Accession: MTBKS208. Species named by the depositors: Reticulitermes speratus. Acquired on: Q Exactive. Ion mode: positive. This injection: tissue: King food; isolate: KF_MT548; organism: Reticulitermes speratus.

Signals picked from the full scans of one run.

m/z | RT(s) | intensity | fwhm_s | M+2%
304.1824 | 2088 | 5.1e4 | 16 | -
379.2491 | 2088 | 2.9e4 | 38 | -
774.5646 | 2088 | 2.6e4 | 15 | -
394.3529 | 2088 | 2.2e4 | 43 | -
304.3108 | 2091 | 6.0e4 | 11 | -
304.2248 | 2091 | 4.2e4 | 35 | -
1073.3100 | 2092 | 8.3e4 | 9 | 62
1072.3094 | 2092 | 6.9e4 | 9 | -
550.2176 | 2092 | 6.8e4 | 13 | -
551.2186 | 2092 | 4.4e4 | 13 | -
232.8965 | 2092 | 2.2e4 | 67 | -
772.5256 | 2094 | 6.0e4 | 9 | -
788.5001 | 2094 | 5.1e4 | 9 | -
718.5384 | 2094 | 2.5e4 | 9 | -
271.2267 | 2094 | 2.1e4 | 36 | -
287.1687 | 2094 | 2.1e4 | 11 | -
695.5477 | 2096 | 4.8e4 | 9 | -
711.5203 | 2096 | 4.7e4 | 11 | -
544.4191 | 2096 | 4.1e4 | 19 | -
813.5457 | 2096 | 2.1e4 | 26 | -
791.5626 | 2098 | 8.3e4 | 17 | -
447.1173 | 2098 | 2.4e4 | 60 | -
287.2431 | 2098 | 2.2e4 | 46 | -
446.2913 | 2098 | 2.1e4 | 66 | -
828.5162 | 2099 | 4.2e4 | 19 | -
892.5452 | 2101 | 7.9e4 | 10 | -
626.2347 | 2101 | 2.2e4 | 12 | -
812.5426 | 2103 | 5.0e4 | 17 | -
876.5709 | 2103 | 4.9e4 | 10 | -
520.5091 | 2103 | 3.4e4 | 7 | -
748.5855 | 2103 | 2.4e4 | 21 | -
850.4973 | 2103 | 2.4e4 | 21 | -
304.2947 | 2105 | 6.3e4 | 30 | -
401.2619 | 2105 | 2.8e4 | 59 | -
423.7767 | 2105 | 2.5e4 | 60 | -
446.0067 | 2107 | 2.2e4 | 18 | -
726.5437 | 2109 | 7.1e4 | 12 | -
812.4971 | 2109 | 5.1e4 | 11 | -
343.1646 | 2109 | 2.6e4 | 92 | -
490.4258 | 2112 | 6.6e4 | 10 | -
832.5837 | 2112 | 5.7e4 | 10 | -
848.5568 | 2112 | 5.4e4 | 12 | -
237.1485 | 2113 | 2.3e4 | 28 | -
582.5100 | 2115 | 2.3e4 | 7 | -
603.4389 | 2115 | 2.3e4 | 9 | -
778.4766 | 2117 | 9.1e4 | 11 | -
762.5019 | 2117 | 6.0e4 | 7 | -
733.6219 | 2117 | 2.7e4 | 11 | -
305.2360 | 2117 | 2.6e4 | 54 | -
800.6170 | 2119 | 9.4e4 | 11 | -
804.4711 | 2121 | 5.5e4 | 9 | -
427.8386 | 2121 | 2.1e4 | 36 | -
411.2509 | 2121 | 2.1e4 | 72 | -
824.5573 | 2122 | 9.7e4 | 11 | -
772.5234 | 2122 | 5.5e4 | 11 | -
287.2083 | 2122 | 4.2e4 | 69 | -
533.3412 | 2122 | 2.8e4 | 39 | -
338.3421 | 2122 | 2.7e4 | 20 | -
287.2430 | 2122 | 2.1e4 | 17 | -
394.3528 | 2124 | 2.1e4 | 36 | -
378.9778 | 2126 | 1.0e5 | 11 | -
362.9908 | 2126 | 3.0e4 | 50 | -
490.3180 | 2126 | 2.5e4 | 47 | -
295.1523 | 2126 | 2.3e4 | 64 | -
494.2502 | 2128 | 3.1e4 | 126 | -
379.2492 | 2128 | 2.2e4 | 8 | -
582.5097 | 2130 | 3.5e4 | 11 | -
872.4809 | 2132 | 7.2e4 | 9 | -
769.3975 | 2132 | 6.6e4 | 8 | -
304.1880 | 2132 | 6.4e4 | 23 | -
888.4546 | 2132 | 6.4e4 | 13 | -
544.4188 | 2132 | 5.2e4 | 17 | -
694.4969 | 2132 | 2.8e4 | 8 | -
603.4392 | 2132 | 2.7e4 | 13 | -
300.2023 | 2132 | 2.2e4 | 73 | -
431.2385 | 2134 | 2.4e4 | 40 | -
304.3373 | 2134 | 2.1e4 | 15 | -
318.1913 | 2136 | 2.6e4 | 229 | -
304.2991 | 2138 | 6.0e4 | 30 | -
304.2040 | 2138 | 3.0e4 | 19 | -
424.4149 | 2140 | 4.6e4 | 11 | -
812.5172 | 2142 | 5.0e4 | 7 | -
844.4700 | 2142 | 4.4e4 | 19 | -
575.4913 | 2142 | 4.2e4 | 8 | -
283.2629 | 2142 | 2.5e4 | 38 | -
236.1726 | 2142 | 2.4e4 | 214 | -
474.8172 | 2142 | 2.2e4 | 54 | -
253.1435 | 2142 | 2.1e4 | 69 | -
828.4913 | 2144 | 8.9e4 | 7 | -
608.5254 | 2144 | 2.2e4 | 12 | -
629.4549 | 2145 | 3.2e4 | 12 | -
752.5593 | 2149 | 4.9e4 | 12 | -
720.5909 | 2149 | 4.8e4 | 12 | -
757.6217 | 2149 | 2.7e4 | 14 | -
478.1782 | 2151 | 2.6e4 | 52 | -
304.1782 | 2152 | 4.1e4 | 19 | -
224.1000 | 2152 | 2.5e4 | 76 | -
804.4922 | 2154 | 9.6e4 | 10 | -
820.4660 | 2154 | 7.1e4 | 9 | -
788.5187 | 2154 | 6.5e4 | 12 | -
